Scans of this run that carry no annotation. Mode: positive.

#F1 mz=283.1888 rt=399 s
91.0543 -> 17
92.0633 -> 11
109.0619 -> 8
112.1073 -> 9
121.0615 -> 30
149.0963 -> 100
149.1214 -> 9
150.1016 -> 20
217.1877 -> 8
223.1666 -> 10
243.1326 -> 11
249.1767 -> 11
265.2221 -> 9
267.2002 -> 16

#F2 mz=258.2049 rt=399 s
81.0686 -> 12
97.0983 -> 16
111.0996 -> 11
137.0560 -> 11
141.0704 -> 16
143.0862 -> 12
149.9099 -> 14
163.1453 -> 28
180.1770 -> 19
222.9854 -> 20
226.1790 -> 100
227.1811 -> 34
239.1855 -> 19
258.2034 -> 29

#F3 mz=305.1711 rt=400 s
79.0172 -> 11
128.0701 -> 14
171.0303 -> 16
181.1192 -> 11
201.1235 -> 12
225.1493 -> 15
231.1318 -> 12
245.0818 -> 11
261.0615 -> 12
263.1514 -> 13
287.1960 -> 15
289.2103 -> 14
303.1992 -> 15
305.1708 -> 100

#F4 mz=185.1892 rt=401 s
81.0670 -> 6
83.0838 -> 58
84.0842 -> 5
85.0991 -> 17
95.0853 -> 4
97.0996 -> 100
98.1013 -> 5
111.1148 -> 54
112.1188 -> 14
125.1282 -> 5
125.1452 -> 4
126.1395 -> 5
167.1797 -> 9
185.1901 -> 43

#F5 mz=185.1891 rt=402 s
83.0856 -> 48
85.0959 -> 8
86.1026 -> 6
97.0995 -> 100
100.0805 -> 4
111.1148 -> 71
125.1306 -> 26
150.9947 -> 4
161.0165 -> 5
164.0780 -> 4
166.1293 -> 4
167.1051 -> 5
177.1807 -> 6
185.1852 -> 41

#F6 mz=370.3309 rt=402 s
81.0682 -> 17
151.1423 -> 15
163.1496 -> 19
177.0688 -> 15
254.1335 -> 15
293.2826 -> 15
310.3169 -> 19
313.1839 -> 16
314.2875 -> 15
316.2995 -> 18
332.2947 -> 15
352.3253 -> 29
368.3511 -> 15
370.3328 -> 100

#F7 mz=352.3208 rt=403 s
109.1024 -> 7
123.0725 -> 5
125.0953 -> 6
128.1434 -> 9
153.0868 -> 6
154.1586 -> 9
185.1168 -> 5
202.0157 -> 6
233.1688 -> 6
234.1666 -> 7
293.2493 -> 7
293.2820 -> 7
350.2965 -> 16
352.3228 -> 100

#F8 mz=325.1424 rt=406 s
133.0628 -> 43
134.0678 -> 16
147.0438 -> 45
174.9922 -> 16
237.0923 -> 13
285.1488 -> 100
291.1856 -> 13
295.1611 -> 13
303.1355 -> 13
303.1613 -> 56
304.1707 -> 17
307.1285 -> 22
308.1327 -> 17
323.1735 -> 16

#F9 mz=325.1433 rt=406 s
98.9839 -> 10
114.0889 -> 15
133.0624 -> 100
147.0445 -> 11
149.0515 -> 11
219.0791 -> 10
231.1852 -> 15
277.2298 -> 13
285.1474 -> 60
286.1562 -> 17
303.1593 -> 40
307.1365 -> 52
323.1918 -> 11
323.2241 -> 13

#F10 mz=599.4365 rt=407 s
115.0753 -> 8
117.0891 -> 70
118.0951 -> 15
175.1318 -> 100
176.1355 -> 11
233.1743 -> 21
234.1776 -> 7
291.2120 -> 15
302.1668 -> 7
329.1169 -> 7
349.2514 -> 6
367.2747 -> 5
465.3495 -> 6
599.4361 -> 21

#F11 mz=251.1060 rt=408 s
81.0684 -> 13
82.0265 -> 8
105.0310 -> 100
123.0411 -> 13
128.0652 -> 7
129.0655 -> 23
130.0763 -> 12
170.0177 -> 12
170.0570 -> 21
187.1452 -> 14
191.1789 -> 10
210.0667 -> 8
224.1636 -> 7
251.1062 -> 27

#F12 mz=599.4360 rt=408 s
87.0397 -> 4
115.0778 -> 5
117.0891 -> 100
175.1317 -> 89
233.1736 -> 44
234.1786 -> 5
291.2162 -> 22
349.2527 -> 4
407.2989 -> 6
425.3169 -> 6
429.2399 -> 4
581.4298 -> 4
597.4510 -> 4
599.4370 -> 55

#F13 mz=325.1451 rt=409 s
111.0280 -> 16
133.0606 -> 33
141.0765 -> 17
157.0555 -> 16
161.1236 -> 16
174.9924 -> 38
269.2275 -> 22
285.1486 -> 100
286.1564 -> 18
303.1602 -> 64
323.1469 -> 19
323.2236 -> 20
323.2724 -> 17
325.1435 -> 17

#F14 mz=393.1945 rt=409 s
95.0820 -> 18
97.0981 -> 18
120.9925 -> 76
123.1135 -> 14
133.0840 -> 14
183.1735 -> 100
193.0199 -> 19
211.0275 -> 15
295.0434 -> 20
303.1609 -> 13
335.2017 -> 12
348.2741 -> 12
391.2253 -> 13
391.3292 -> 15

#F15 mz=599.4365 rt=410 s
101.0950 -> 6
115.0724 -> 7
117.0890 -> 93
118.0931 -> 11
169.1587 -> 6
175.1311 -> 100
176.1361 -> 8
233.1747 -> 50
234.1752 -> 5
291.2180 -> 24
349.2592 -> 11
367.2652 -> 5
407.3000 -> 12
599.4365 -> 41

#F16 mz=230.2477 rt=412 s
85.9536 -> 7
91.0557 -> 6
98.0563 -> 6
105.0702 -> 11
107.0850 -> 8
109.0966 -> 7
143.1328 -> 6
187.0949 -> 7
193.1600 -> 6
194.1648 -> 8
207.0587 -> 8
207.1130 -> 9
213.1094 -> 9
230.2466 -> 100

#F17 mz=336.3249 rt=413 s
109.1005 -> 8
136.0856 -> 4
145.1021 -> 6
160.0910 -> 4
169.0931 -> 8
185.1529 -> 6
236.2012 -> 4
290.9453 -> 9
293.1053 -> 7
294.8632 -> 4
299.2107 -> 7
334.2326 -> 4
334.3080 -> 8
336.3264 -> 100

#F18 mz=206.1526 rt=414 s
94.0640 -> 16
116.9615 -> 5
155.0535 -> 6
165.0489 -> 9
165.1056 -> 6
170.9568 -> 6
182.1133 -> 7
206.1488 -> 100

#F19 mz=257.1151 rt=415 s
97.0191 -> 8
105.0332 -> 34
198.2189 -> 8
211.2144 -> 6
213.0242 -> 6
216.9993 -> 7
225.0801 -> 15
226.0643 -> 6
228.0726 -> 12
239.1021 -> 7
241.1207 -> 7
242.0904 -> 12
255.1386 -> 7
257.1157 -> 100

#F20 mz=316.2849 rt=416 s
82.0714 -> 17
147.1210 -> 14
159.0115 -> 16
209.1894 -> 15
223.1078 -> 18
257.1243 -> 14
264.2433 -> 18
273.1481 -> 15
279.2304 -> 23
280.2639 -> 29
281.2396 -> 21
298.2751 -> 66
299.2579 -> 26
316.2865 -> 100

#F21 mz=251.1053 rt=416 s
83.0807 -> 4
98.9806 -> 2
105.0315 -> 100
106.0348 -> 15
125.0929 -> 4
133.0592 -> 4
141.0919 -> 3
164.1309 -> 3
233.0904 -> 4
233.1540 -> 6
235.1776 -> 3
235.2071 -> 3
249.1832 -> 6
251.1061 -> 35

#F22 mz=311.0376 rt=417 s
111.0787 -> 18
121.0636 -> 10
139.0704 -> 15
171.9616 -> 13
172.9674 -> 14
174.9681 -> 11
250.0044 -> 8
253.0180 -> 16
256.9656 -> 9
265.0327 -> 27
267.0288 -> 21
293.0263 -> 43
295.0257 -> 54
311.0388 -> 100

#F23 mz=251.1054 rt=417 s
83.0829 -> 8
105.0312 -> 100
111.0435 -> 6
151.1465 -> 5
177.0847 -> 5
180.0767 -> 5
189.1535 -> 5
223.1416 -> 5
226.0449 -> 5
229.0474 -> 4
247.0956 -> 6
248.0612 -> 8
249.1826 -> 11
251.1026 -> 22

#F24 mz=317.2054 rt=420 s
98.0649 -> 10
111.1131 -> 13
195.1159 -> 10
197.0792 -> 10
204.1414 -> 8
264.1717 -> 8
280.2628 -> 11
280.2879 -> 8
298.2679 -> 19
315.1627 -> 8
315.1998 -> 10
315.2538 -> 9
315.2796 -> 15
317.2074 -> 100

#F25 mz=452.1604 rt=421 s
131.0798 -> 7
246.1065 -> 6
268.1021 -> 7
294.1118 -> 6
321.0975 -> 18
364.1129 -> 38
365.1085 -> 9
409.1305 -> 7
409.1605 -> 18
410.1654 -> 9
440.1747 -> 6
450.2039 -> 9
450.3509 -> 7
452.1615 -> 100

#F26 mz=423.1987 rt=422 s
135.0806 -> 6
185.1544 -> 6
281.1489 -> 7
289.1987 -> 5
343.2438 -> 50
344.2492 -> 15
347.1914 -> 4
364.3214 -> 4
366.2064 -> 5
405.2732 -> 4
409.1623 -> 5
421.2029 -> 5
421.2629 -> 5
423.1956 -> 100

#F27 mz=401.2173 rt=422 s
127.1461 -> 20
129.0518 -> 15
136.0779 -> 11
161.0544 -> 16
187.1409 -> 12
201.1061 -> 47
202.1140 -> 13
321.2653 -> 54
340.1940 -> 13
343.1284 -> 16
345.2521 -> 12
398.1846 -> 23
399.2667 -> 14
401.2159 -> 100

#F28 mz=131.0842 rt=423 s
91.0544 -> 5
113.9624 -> 5
131.0826 -> 100

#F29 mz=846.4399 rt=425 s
119.0835 -> 57
120.0863 -> 6
133.0638 -> 4
135.0787 -> 31
281.1388 -> 11
282.1407 -> 4
415.2099 -> 100
416.2134 -> 18
417.2159 -> 3
432.2351 -> 24
433.2403 -> 7
437.1913 -> 27
438.1967 -> 5
808.0043 -> 7

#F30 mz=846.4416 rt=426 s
119.0832 -> 31
120.0875 -> 10
135.0777 -> 15
261.1330 -> 4
281.1415 -> 10
331.1224 -> 4
415.2094 -> 100
416.2084 -> 17
417.2191 -> 6
432.2426 -> 22
433.2408 -> 4
437.1909 -> 10
597.3012 -> 5
808.0021 -> 12

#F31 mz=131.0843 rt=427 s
88.0136 -> 6
91.0532 -> 10
122.0190 -> 9
131.0837 -> 100

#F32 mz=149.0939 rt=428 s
91.0481 -> 9
116.0612 -> 26
129.0603 -> 9
131.0617 -> 10
131.0837 -> 100
149.0928 -> 33

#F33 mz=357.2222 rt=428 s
94.0721 -> 5
109.0599 -> 6
121.0674 -> 7
163.0754 -> 5
168.0905 -> 7
187.1434 -> 6
193.0007 -> 5
211.0197 -> 7
261.0530 -> 6
322.2708 -> 5
341.2221 -> 8
355.2419 -> 9
355.3368 -> 7
357.2243 -> 100

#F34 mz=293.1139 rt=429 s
85.1016 -> 8
97.1006 -> 15
113.0464 -> 11
117.0682 -> 16
136.0271 -> 11
185.1537 -> 12
187.9349 -> 12
194.1323 -> 9
229.0975 -> 18
231.1969 -> 8
275.1976 -> 12
282.1007 -> 9
290.1869 -> 12
293.1131 -> 100

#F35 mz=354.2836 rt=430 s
83.0835 -> 6
87.0462 -> 7
101.0915 -> 14
103.0739 -> 100
104.0734 -> 5
119.0677 -> 14
163.1348 -> 8
175.1324 -> 59
185.1578 -> 8
215.0231 -> 6
243.0709 -> 5
295.1274 -> 5
301.1758 -> 5
354.2841 -> 32

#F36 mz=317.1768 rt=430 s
93.0658 -> 14
123.1258 -> 12
125.0614 -> 13
133.1031 -> 14
140.1164 -> 13
160.0650 -> 13
163.0636 -> 18
181.1189 -> 13
193.0968 -> 12
230.1105 -> 12
241.1172 -> 12
298.2767 -> 12
301.1414 -> 100
315.1340 -> 14

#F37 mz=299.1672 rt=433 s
85.1012 -> 27
105.0364 -> 14
105.0680 -> 26
155.0853 -> 19
159.0792 -> 19
165.1644 -> 16
177.0863 -> 19
238.2206 -> 27
251.1971 -> 16
253.1939 -> 21
279.2340 -> 31
281.1607 -> 17
297.2000 -> 16
299.1649 -> 100

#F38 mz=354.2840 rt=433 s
88.0731 -> 31
97.0965 -> 53
100.0648 -> 31
103.0612 -> 32
103.0731 -> 70
105.0316 -> 30
123.1164 -> 35
175.1288 -> 73
178.9982 -> 37
228.1487 -> 29
255.2458 -> 29
290.9462 -> 100
329.1744 -> 33
352.3202 -> 29

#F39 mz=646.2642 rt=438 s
149.0581 -> 29
315.1188 -> 7
332.1460 -> 3
337.1038 -> 100
338.1041 -> 4
563.3762 -> 17
564.3773 -> 4

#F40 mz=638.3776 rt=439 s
89.0601 -> 14
133.0834 -> 21
172.1736 -> 5
188.1026 -> 5
321.1412 -> 8
337.1039 -> 50
338.1091 -> 7
415.2434 -> 6
541.3940 -> 19
558.4196 -> 100
559.4282 -> 21
560.4333 -> 5
563.3763 -> 56
636.3837 -> 5

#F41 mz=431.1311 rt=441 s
135.0432 -> 2
149.0141 -> 4
163.0379 -> 34
185.1534 -> 2
207.0645 -> 100
208.0667 -> 9
369.1457 -> 3
387.1503 -> 3
405.1606 -> 5
417.1205 -> 7
418.1233 -> 3
428.1796 -> 3
429.2832 -> 8

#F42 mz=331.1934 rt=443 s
105.0317 -> 8
149.0578 -> 100
150.0600 -> 13
157.1532 -> 6
167.1042 -> 5
191.0094 -> 5
213.1082 -> 5
274.1857 -> 8
281.1053 -> 8
313.1731 -> 13
313.2202 -> 7
314.1888 -> 5
315.1982 -> 6
329.1884 -> 8

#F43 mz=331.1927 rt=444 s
95.0872 -> 21
123.1069 -> 14
133.0826 -> 35
149.0074 -> 15
149.0559 -> 100
171.1166 -> 19
193.0974 -> 16
199.1081 -> 17
227.1287 -> 14
230.2077 -> 17
283.0277 -> 15
313.1776 -> 19
313.2056 -> 33
331.1922 -> 21

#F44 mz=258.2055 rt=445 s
76.0382 -> 93
86.1124 -> 12
97.9875 -> 24
116.0066 -> 12
166.8652 -> 100
182.9798 -> 14
183.1697 -> 51
211.1456 -> 14
240.1956 -> 12
242.0354 -> 12
245.0150 -> 21
254.0146 -> 12
256.2952 -> 15
258.2016 -> 53

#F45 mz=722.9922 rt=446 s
290.9502 -> 16
291.9550 -> 6
292.9578 -> 2
351.0066 -> 2
352.0122 -> 2
372.9888 -> 100
373.9933 -> 13
390.9979 -> 6
544.9810 -> 9
545.4884 -> 3

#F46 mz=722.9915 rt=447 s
290.9509 -> 17
291.9532 -> 7
351.0072 -> 2
372.9897 -> 100
373.9932 -> 13
390.9979 -> 4
544.9808 -> 14
545.4837 -> 6

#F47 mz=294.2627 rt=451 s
89.0599 -> 17
120.0829 -> 6
131.0469 -> 5
131.0819 -> 4
133.0640 -> 5
133.0837 -> 10
151.0929 -> 37
172.1776 -> 5
215.2024 -> 4
216.2010 -> 4
253.1564 -> 4
275.1974 -> 6
277.2362 -> 100
278.2350 -> 14

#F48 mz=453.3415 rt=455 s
85.1002 -> 8
89.0580 -> 59
127.1464 -> 12
133.0845 -> 70
177.1113 -> 37
221.1380 -> 9
239.1478 -> 7
259.2257 -> 11
283.1745 -> 6
311.2570 -> 50
312.2622 -> 12
327.2006 -> 100
328.2042 -> 13
453.3418 -> 76

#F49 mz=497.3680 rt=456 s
85.0997 -> 8
89.0580 -> 63
127.1445 -> 16
133.0848 -> 65
177.1107 -> 42
221.1375 -> 19
259.2245 -> 11
265.1631 -> 6
283.1723 -> 7
327.1983 -> 12
371.2256 -> 97
372.2350 -> 11
464.1604 -> 6
497.3683 -> 100

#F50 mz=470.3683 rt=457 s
85.1000 -> 4
89.0579 -> 25
127.1471 -> 3
133.0848 -> 23
171.1735 -> 4
177.1107 -> 10
215.2000 -> 5
221.1377 -> 3
259.2263 -> 6
327.2001 -> 9
453.3417 -> 95
454.3453 -> 19
455.3482 -> 3
470.3683 -> 100

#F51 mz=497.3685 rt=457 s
85.0997 -> 7
89.0581 -> 54
127.1466 -> 11
133.0845 -> 55
177.1113 -> 37
215.1999 -> 10
221.1371 -> 15
259.2272 -> 11
265.1639 -> 5
327.2000 -> 5
371.2263 -> 56
372.2290 -> 8
453.3406 -> 5
497.3685 -> 100

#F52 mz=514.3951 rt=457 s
85.0993 -> 4
89.0586 -> 23
133.0839 -> 21
177.1103 -> 11
221.1367 -> 4
259.2255 -> 3
371.2271 -> 12
372.2264 -> 3
453.3415 -> 3
497.3695 -> 53
498.3731 -> 10
499.3759 -> 3
511.3827 -> 5
514.3945 -> 100

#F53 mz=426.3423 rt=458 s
85.1000 -> 5
89.0581 -> 20
127.1462 -> 2
133.0846 -> 17
171.1730 -> 3
177.1106 -> 6
215.1984 -> 4
221.1362 -> 3
259.2250 -> 3
283.1750 -> 11
409.3153 -> 100
410.3186 -> 21
411.3208 -> 3
426.3414 -> 46

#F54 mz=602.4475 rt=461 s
85.0995 -> 2
89.0583 -> 12
127.1460 -> 1
133.0845 -> 10
171.1737 -> 2
177.1111 -> 4
215.1995 -> 3
221.1375 -> 1
259.2251 -> 2
459.2806 -> 1
585.4210 -> 22
586.4240 -> 7
587.4273 -> 1
602.4479 -> 100

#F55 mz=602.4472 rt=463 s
85.0991 -> 3
89.0581 -> 12
117.0895 -> 1
127.1468 -> 1
133.0842 -> 10
171.1713 -> 1
177.1112 -> 5
215.1993 -> 2
221.1371 -> 2
259.2258 -> 2
459.2794 -> 1
585.4212 -> 23
586.4244 -> 6
602.4467 -> 100

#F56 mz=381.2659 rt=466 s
80.0529 -> 12
85.0996 -> 14
89.0582 -> 87
102.0665 -> 17
124.0790 -> 19
133.0846 -> 100
134.0869 -> 7
146.0932 -> 9
155.0979 -> 35
177.1109 -> 67
199.1241 -> 22
221.1379 -> 17
318.1936 -> 13
379.3047 -> 9

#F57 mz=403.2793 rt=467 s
80.0527 -> 14
85.0997 -> 15
89.0580 -> 88
102.0660 -> 18
124.0792 -> 22
133.0843 -> 100
146.0927 -> 10
155.0980 -> 38
177.1112 -> 75
199.1241 -> 29
221.1375 -> 24
243.1524 -> 9
340.2095 -> 15
401.2886 -> 10

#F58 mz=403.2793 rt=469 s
80.0527 -> 11
85.0998 -> 6
89.0580 -> 39
102.0660 -> 11
124.0792 -> 8
133.0842 -> 47
134.0882 -> 5
146.0926 -> 8
155.0974 -> 11
177.1108 -> 22
199.1253 -> 14
221.1379 -> 12
340.2100 -> 11
401.2871 -> 100

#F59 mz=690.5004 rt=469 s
85.0995 -> 6
89.0578 -> 19
133.0843 -> 17
171.1740 -> 2
177.1110 -> 8
221.1366 -> 3
273.2438 -> 2
309.1848 -> 2
344.2253 -> 2
673.4768 -> 14
674.4769 -> 6
687.4885 -> 9
688.4882 -> 5
690.5012 -> 100

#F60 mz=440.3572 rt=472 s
85.0988 -> 7
89.0588 -> 16
99.1165 -> 4
133.0847 -> 17
141.1629 -> 3
177.1151 -> 10
221.1361 -> 3
229.2176 -> 4
265.1640 -> 3
273.2413 -> 3
283.1780 -> 9
423.3315 -> 100
424.3333 -> 16
440.3578 -> 53

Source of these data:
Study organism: Sediment community
MS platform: maXis
Sample: method: maXis; material: sediment extract
Data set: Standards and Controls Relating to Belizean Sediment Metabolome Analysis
